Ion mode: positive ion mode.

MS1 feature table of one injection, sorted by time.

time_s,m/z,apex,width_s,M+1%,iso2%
659,158.008,1.2e1,10,-,-
659,470.243,8.1e0,6,-,-
660,113.019,1.5e1,18,-,-
660,112.521,1.4e1,6,-,-
660,528.247,8.1e0,4,-,-
661,506.265,1.9e1,3,-,-
661,145.939,1.6e1,3,-,-
661,982.526,7.1e0,3,-,-
662,111.984,1.5e1,4,-,-
662,600.188,6.1e0,4,-,-
663,159.972,9.1e0,3,-,-
663,101.075,6.1e0,2,-,-
663,102.031,6.1e0,4,-,-
663,153.993,9.1e0,7,-,-
663,100.012,9.1e0,3,-,-
664,128.954,2.8e1,13,-,-
664,291.204,1.2e1,5,-,-
664,1009.515,7.1e0,5,-,-
665,523.345,1.1e1,3,-,-
665,130.014,9.1e0,6,-,-
666,241.893,1.9e1,10,-,-
666,535.246,8.1e0,6,-,-
666,337.278,3.9e1,7,-,-
666,334.153,9.1e0,3,-,-
667,110.019,3.0e1,12,-,-
667,632.198,2.3e1,4,-,-
667,141.000,1.6e1,5,-,-
667,601.260,1.0e1,5,-,-
668,637.219,2.0e1,5,-,-
668,412.212,1.9e1,6,-,-
668,288.635,1.1e1,4,-,-
668,165.988,1.0e1,11,-,-
668,528.241,8.1e0,4,-,-
668,289.625,5.1e0,8,-,-
669,580.295,3.7e1,6,-,-
669,143.962,3.1e1,8,-,-
669,139.989,3.1e1,4,-,-
669,596.312,2.1e1,3,-,-
669,558.169,2.1e1,2,-,-
669,240.105,2.0e1,4,-,-
669,633.210,3.4e1,19,-,-
669,502.333,9.1e0,3,-,-
669,101.071,6.1e0,5,-,-
670,480.312,2.3e1,7,-,-
670,635.218,4.6e1,8,-,-
671,111.520,2.3e1,5,-,-
672,100.509,3.8e1,3,-,-
672,100.512,2.6e1,5,-,-
672,338.285,1.3e1,4,-,-
673,141.965,4.5e1,5,-,-
673,140.995,1.7e1,7,-,-
673,533.345,6.1e0,4,-,-
674,497.323,2.7e1,5,-,-
674,112.957,9.1e0,13,-,-
674,137.972,7.6e0,4,-,-
674,561.266,3.0e1,4,-,-
674,169.984,8.8e0,4,-,-
675,537.309,3.0e1,8,-,-
675,115.968,2.1e1,10,-,-
676,186.965,3.9e1,5,-,-
676,184.988,2.4e1,6,-,-
676,111.522,2.2e1,21,-,-
676,532.361,1.3e1,3,-,-
676,223.991,9.1e0,6,-,-
676,114.968,7.1e0,7,-,-
676,281.087,1.0e1,3,-,-
677,113.964,3.2e1,7,-,-
677,130.971,2.7e1,5,-,-
677,158.007,1.4e1,6,-,-
677,413.216,1.0e1,3,-,-
677,546.375,1.6e1,8,-,-
677,159.971,9.1e0,4,-,-
678,186.959,2.8e1,5,-,-
678,113.018,1.7e1,10,-,-
678,619.279,1.5e1,4,-,-
678,337.277,3.9e1,8,-,-
678,580.287,3.1e1,6,-,-
678,247.062,8.1e0,5,-,-
679,337.284,3.8e1,14,-,-
679,527.241,3.7e1,7,-,-
679,560.206,2.5e1,3,-,-
679,497.314,1.2e1,4,-,-
679,559.177,2.5e1,6,-,-
679,130.965,2.1e1,5,-,-
680,128.956,3.3e1,8,-,-
680,259.208,2.4e1,5,-,-
680,1010.506,9.1e0,6,-,-
680,534.223,8.1e0,5,-,-
680,489.274,3.0e1,5,-,-
680,573.222,5.1e0,5,-,-
681,507.276,3.7e1,9,-,-
681,1024.579,1.0e1,4,-,-
681,480.316,4.1e1,6,-,-
681,336.272,3.3e1,5,-,-
681,489.259,2.8e1,5,-,-
681,469.130,1.1e1,4,-,-
681,601.283,1.1e1,4,-,-
682,560.383,1.2e1,3,-,-
682,165.995,8.7e0,8,-,-
682,568.245,8.1e0,3,-,-
682,112.960,8.1e0,4,-,-
683,488.251,4.5e1,4,-,-
683,480.305,3.9e1,7,-,-
683,453.256,1.7e1,4,-,-
683,112.519,1.6e1,8,-,-
683,352.153,1.0e1,4,-,-
683,575.206,9.1e0,4,-,-
683,635.205,4.6e1,7,-,-
683,140.999,1.2e1,3,-,-
683,278.627,1.0e1,4,-,-
683,288.147,8.3e0,5,-,-
684,240.101,1.5e1,7,-,-
684,632.194,2.7e1,6,-,-
684,287.632,2.5e1,6,-,-
684,561.292,1.9e1,4,-,-
684,546.785,1.2e1,5,-,-
685,101.008,5.1e0,4,-,-
685,288.638,1.9e1,4,-,-
686,635.222,3.6e1,5,-,-
686,128.955,2.5e1,17,-,-
687,186.962,3.1e1,6,-,-
687,460.288,2.3e1,5,-,-
687,184.079,9.1e0,4,-,-
687,633.203,2.3e1,3,-,-
687,117.958,1.0e1,5,-,-
688,141.967,4.7e1,6,-,-
688,632.205,3.0e1,5,-,-
688,338.283,1.3e1,4,-,-
688,601.275,1.2e1,3,-,-
688,112.965,1.0e1,4,-,-
689,261.227,4.6e1,9,-,-
689,515.330,1.2e1,3,-,-
689,287.127,1.0e1,5,-,-
689,984.584,8.1e0,4,-,-
689,286.125,8.1e0,5,-,-
689,115.966,1.8e1,4,-,-
689,581.286,1.7e1,4,-,-
690,539.293,1.4e1,6,-,-
690,506.265,9.6e0,4,-,-
690,145.958,9.1e0,3,-,-
690,130.007,5.1e0,4,-,-
690,633.211,2.3e1,4,-,-
690,533.361,1.0e1,3,-,-
690,145.926,6.4e0,4,-,-
691,597.304,4.2e1,5,-,-
691,139.991,4.2e1,31,-,-
691,488.250,3.4e1,8,-,-
692,144.993,8.1e0,6,-,-
692,1024.597,7.2e0,4,-,-
692,507.272,2.6e1,5,-,-
692,115.969,2.5e1,9,-,-
692,184.985,2.1e1,8,-,-
692,563.184,1.4e1,3,-,-
693,130.968,2.2e1,10,-,-
693,568.255,1.7e1,5,-,-
694,482.330,1.1e1,5,36,-
694,141.964,4.2e1,4,-,-
694,113.966,4.0e1,14,-,-
694,241.889,1.9e1,7,-,-
695,523.293,4.1e1,6,-,-
695,532.362,2.2e1,6,-,-
695,159.967,7.1e0,4,-,-
695,140.996,1.2e1,4,-,-
696,158.006,8.5e0,4,-,-
696,130.971,2.3e1,4,-,-
696,529.267,1.5e1,6,-,-
696,619.271,1.4e1,5,-,-
696,110.520,8.1e0,5,-,-
696,100.961,5.1e0,5,-,-
697,145.963,9.1e0,4,-,-
697,112.518,1.5e1,5,-,-
697,159.972,1.0e1,4,-,-
698,113.015,1.9e1,8,-,-
698,558.172,1.8e1,6,-,-
698,111.979,1.2e1,4,-,-
698,141.960,3.7e1,3,-,-
699,460.296,9.1e0,4,-,-
699,142.995,6.0e0,4,-,-
700,403.156,6.1e0,6,-,-
700,461.316,6.1e0,4,-,-
700,115.970,2.0e1,3,-,-
700,101.514,7.1e0,5,-,-
701,128.958,2.4e1,3,-,-
701,453.247,7.1e0,4,-,-
701,507.283,3.0e1,12,-,-
701,338.292,1.2e1,4,-,-
701,569.241,9.4e0,6,-,-
702,471.260,2.0e1,8,-,-
702,154.995,1.6e1,5,-,-
702,309.218,1.3e1,3,-,-
702,279.116,7.9e0,4,-,-
703,489.270,4.6e1,7,-,-
703,261.227,2.7e1,4,-,-
703,241.895,1.7e1,4,-,-
703,130.972,1.7e1,6,-,-
704,538.326,1.6e1,4,-,-
704,115.968,2.6e1,10,-,-
705,337.282,4.3e1,4,-,-
705,523.288,2.8e1,9,-,-
705,497.341,2.0e1,4,-,-
